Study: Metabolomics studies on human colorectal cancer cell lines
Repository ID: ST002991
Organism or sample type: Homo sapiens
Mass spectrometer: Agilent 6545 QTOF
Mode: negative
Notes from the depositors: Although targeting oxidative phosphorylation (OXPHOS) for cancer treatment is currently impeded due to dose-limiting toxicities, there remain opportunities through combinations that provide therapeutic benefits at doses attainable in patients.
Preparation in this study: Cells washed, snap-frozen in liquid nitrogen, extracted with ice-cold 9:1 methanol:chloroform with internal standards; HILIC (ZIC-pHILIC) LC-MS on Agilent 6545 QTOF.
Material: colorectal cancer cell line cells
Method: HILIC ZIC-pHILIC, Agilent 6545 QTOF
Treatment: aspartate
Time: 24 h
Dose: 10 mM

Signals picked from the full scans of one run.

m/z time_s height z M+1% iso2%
213.030 713 3.9e3 - - -
150.032 713 5.5e3 - - -
247.451 714 2.9e3 - - -
281.131 715 6.4e3 1 19 -
120.053 715 5.7e3 - - -
303.001 715 3.8e3 - - -
488.962 715 3.2e3 - - -
257.078 715 2.7e3 - - -
279.079 715 9.2e3 1 19 -
150.017 716 1.1e4 - - -
132.092 716 2.4e3 - - -
208.030 717 3.1e3 - - -
191.015 717 3.0e3 - - -
1049.034 717 2.9e3 - - -
139.015 717 2.5e3 - - -
131.009 720 6.2e3 - - -
326.032 720 5.8e3 - - -
111.000 720 3.8e3 - - -
131.025 720 2.6e3 - - -
416.112 721 4.4e3 - - -
594.989 722 2.8e3 - - -
303.002 723 4.4e3 - - -
304.000 723 2.8e3 - - -
189.035 724 3.7e3 - - -
302.020 725 1.2e4 - - -
389.079 726 2.6e3 - - -
208.044 726 2.5e3 - - -
208.028 727 4.5e3 - - -
616.064 727 2.5e3 - - -
173.076 730 4.1e3 - - -
258.939 731 3.1e3 - - -
135.045 731 2.8e3 - - -
603.987 731 2.7e3 - - -
311.189 731 2.8e3 - - -
435.105 732 6.1e3 - - -
135.031 732 5.6e3 - - -
252.035 732 4.6e3 - - -
138.000 732 3.2e3 - - -
267.094 733 3.6e3 - - -
326.051 733 3.4e3 - - -
